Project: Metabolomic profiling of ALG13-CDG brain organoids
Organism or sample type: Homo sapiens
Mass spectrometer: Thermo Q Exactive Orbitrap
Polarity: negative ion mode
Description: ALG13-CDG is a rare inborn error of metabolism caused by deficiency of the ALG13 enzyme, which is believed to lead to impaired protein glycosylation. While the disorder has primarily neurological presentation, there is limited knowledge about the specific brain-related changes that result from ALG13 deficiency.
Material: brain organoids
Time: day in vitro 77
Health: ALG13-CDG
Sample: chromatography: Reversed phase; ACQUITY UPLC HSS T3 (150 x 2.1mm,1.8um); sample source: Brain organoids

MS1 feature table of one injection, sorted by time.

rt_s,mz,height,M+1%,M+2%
1398,226.153,9.9e5,-,-
1399,328.249,1.1e6,-,-
1399,226.135,5.7e5,-,-
1399,270.244,6.4e6,19,-
1399,226.139,3.5e6,-,-
1399,226.140,3.2e6,-,-
1399,270.135,2.4e6,16,-
1399,482.296,6.0e5,-,-
1399,386.274,5.6e5,-,-
1400,282.134,8.8e5,-,-
1400,297.137,2.5e6,14,-
1401,525.355,2.1e6,30,-
1402,256.119,7.0e5,-,-
1403,481.292,1.9e6,-,-
1403,226.154,7.7e5,-,-
1403,438.286,7.4e5,22,-
1403,180.103,7.2e5,-,-
1403,210.114,7.1e5,-,-
1403,527.407,6.3e5,46,-
1404,130.944,1.7e7,-,-
1404,226.151,2.3e6,-,-
1404,313.213,2.1e6,16,-
1404,271.155,2.0e6,17,-
1404,507.345,5.7e5,-,-
1404,528.330,5.5e5,-,-
1405,314.197,1.5e6,-,-
1406,450.298,7.5e5,27,-
1407,198.114,1.6e6,13,-
1407,130.944,1.4e7,-,-
1407,212.137,1.9e6,-,-
1407,300.145,5.8e5,-,-
1408,228.160,6.9e6,14,-
1408,141.016,6.7e5,-,-
1409,223.145,5.8e6,13,-
1410,509.361,7.6e5,-,-
1411,282.207,4.5e6,17,-
1412,379.296,2.2e6,-,-
1412,241.192,9.4e5,14,-
1412,454.111,6.3e5,-,-
1412,301.213,1.8e6,17,-
1413,130.944,1.4e7,-,-
1415,139.077,7.7e6,8,-
1415,85.030,1.2e6,-,-
1417,252.161,1.2e6,-,-
1417,221.130,5.8e5,-,-
1418,253.156,2.7e6,14,-
1418,355.260,9.3e5,25,-
1418,127.113,8.3e5,-,-
1418,264.197,7.5e5,-,-
1418,196.098,4.4e6,9,-
1418,314.161,1.1e6,-,-
1418,230.140,7.3e5,-,-
1419,342.228,2.7e6,17,-
1420,329.244,9.5e5,-,-
1420,510.392,8.5e5,-,-
1420,319.215,7.5e5,-,-
1421,383.255,5.9e5,-,-
1422,343.259,9.6e6,19,-
1422,206.119,1.1e6,-,-
1422,329.208,6.8e5,-,-
1422,168.140,5.9e5,-,-
1422,295.202,1.3e6,17,-
1423,283.239,1.5e6,-,-
1423,158.119,7.3e6,10,-
1424,411.323,2.6e6,27,-
1424,455.313,2.2e6,25,-
1424,296.186,2.2e6,18,-
1424,297.137,1.7e6,13,-
1424,523.340,5.5e5,-,-
1425,200.166,7.3e5,-,-
1426,212.166,8.4e6,14,-
1427,224.166,1.5e6,12,-
1427,264.137,6.6e5,-,-
1427,207.150,3.4e6,-,-
1428,397.307,7.5e5,-,-
1428,340.212,6.2e6,18,-
1428,214.145,3.5e6,12,-
1428,197.118,6.0e5,-,-
1431,130.944,1.4e7,-,-
1431,270.135,8.3e6,13,-
1432,199.134,9.9e5,-,-
1434,213.113,1.2e7,11,-
1435,467.313,1.3e6,30,-
1435,510.330,5.6e5,-,-
1437,370.259,9.7e5,-,-
1437,541.423,6.5e5,49,-
1437,300.181,1.6e7,16,-
1437,240.161,1.6e7,14,-
1437,116.929,9.8e6,-,-
1437,215.129,4.4e6,13,-
1437,222.150,3.4e6,13,-
1437,286.166,2.1e6,15,-
1437,123.082,1.7e6,-,-
1437,169.124,1.5e6,-,-
1437,182.119,1.2e6,-,-
1437,337.286,9.9e5,-,-
1437,180.103,7.8e5,-,-
1437,243.171,6.9e5,-,-
1437,223.083,6.1e5,-,-
1437,224.093,6.1e5,-,-
1438,276.137,6.4e5,-,-
1439,357.239,5.9e5,-,-
1440,282.171,2.7e6,-,-
1440,255.073,8.3e5,-,-
1441,370.187,8.9e5,-,-
1441,242.176,8.6e6,15,-
1441,129.092,2.1e6,-,-
1442,170.155,5.7e6,-,-
1442,483.308,1.8e6,30,-
1443,283.104,1.2e6,-,-
1443,485.324,7.7e5,-,-
1443,250.181,6.6e5,-,-
1443,254.176,6.1e5,-,-
1443,485.287,2.9e6,27,-
1443,324.142,2.7e6,15,-
1443,342.064,2.0e6,-,-
1443,270.088,1.6e6,-,-
1443,144.103,1.2e6,-,-
1445,272.150,6.2e5,-,-
1445,253.192,3.7e6,16,-
1445,452.214,2.0e6,-,-
1445,171.159,6.1e5,-,-
1445,328.176,5.9e5,-,-
1445,243.137,5.5e5,-,-
1446,208.098,1.1e6,-,-
1447,208.134,3.2e6,15,-
1447,227.177,1.2e6,-,-
1447,113.022,5.7e5,-,-
1447,494.334,7.7e5,-,-
1448,294.171,2.9e6,-,-
1448,251.132,1.4e6,-,-
1448,526.166,1.2e6,32,-
1448,366.262,1.1e6,24,-
1448,241.156,6.6e5,-,-
1449,223.145,2.2e6,-,-
1449,328.212,1.9e6,-,-
1449,223.095,1.0e6,-,-
1450,130.944,1.5e7,-,-
1450,169.018,6.8e5,-,-
1450,274.202,3.7e6,14,-
1452,330.228,1.7e6,19,-
1452,270.207,1.1e6,-,-
1453,269.088,1.6e7,9,7
1453,73.030,1.2e7,-,-
1453,268.192,2.0e6,-,-
1453,344.207,7.5e5,-,-
1453,385.307,3.0e6,21,-
1453,209.067,2.9e6,-,-
1454,298.202,5.9e6,17,-
1454,281.187,5.6e5,-,-
1454,226.138,1.9e6,-,-
1455,511.412,5.7e5,30,-
1456,302.197,2.1e6,15,-
1456,281.106,7.6e5,-,-
1456,270.171,4.3e6,-,-
1456,297.181,1.4e6,-,-
1456,439.282,6.5e5,-,-
1457,308.147,1.5e7,16,-
1457,469.329,2.1e6,27,-
1457,497.360,1.2e6,-,-
1457,495.344,1.1e6,-,-
1457,456.316,6.5e5,-,-
1457,390.151,1.3e6,-,-
1457,526.359,5.8e5,-,-
1458,436.219,1.5e7,17,3
1458,491.274,5.8e5,-,-
1458,418.263,5.4e5,-,-
1458,469.292,3.6e6,27,-
1458,455.313,2.3e6,-,-
1458,385.270,1.9e6,30,-
1458,262.121,1.7e6,-,-
1458,441.334,8.8e5,-,-
1458,429.261,6.0e5,-,-
1459,128.108,6.9e6,8,-
1459,724.412,4.0e6,45,12
1459,182.155,3.6e6,-,-
1459,131.944,2.3e6,9,-
1459,439.318,6.8e5,-,-
1459,336.142,5.6e5,-,-
1459,225.157,5.4e5,-,-
1460,228.151,9.8e6,5,-
1460,100.934,8.6e6,-,-
1460,132.924,4.3e6,-,-
1460,326.069,3.0e6,11,-
1460,126.129,2.8e6,-,-
1460,324.121,2.2e6,15,-
1460,226.055,1.2e6,-,-
1460,438.216,8.9e5,27,-
1460,297.137,8.3e5,-,-
1460,226.608,6.7e5,-,-
1460,77.674,6.0e5,-,-
1460,557.283,5.9e5,-,-
1460,98.939,5.8e5,-,-
1460,525.355,2.0e6,-,-
1460,566.455,8.7e5,37,-
1460,493.329,8.4e5,-,-
1460,541.350,8.2e5,33,-
1460,386.254,7.7e5,-,-
1460,973.541,6.4e5,-,-
1461,229.152,1.2e6,-,-
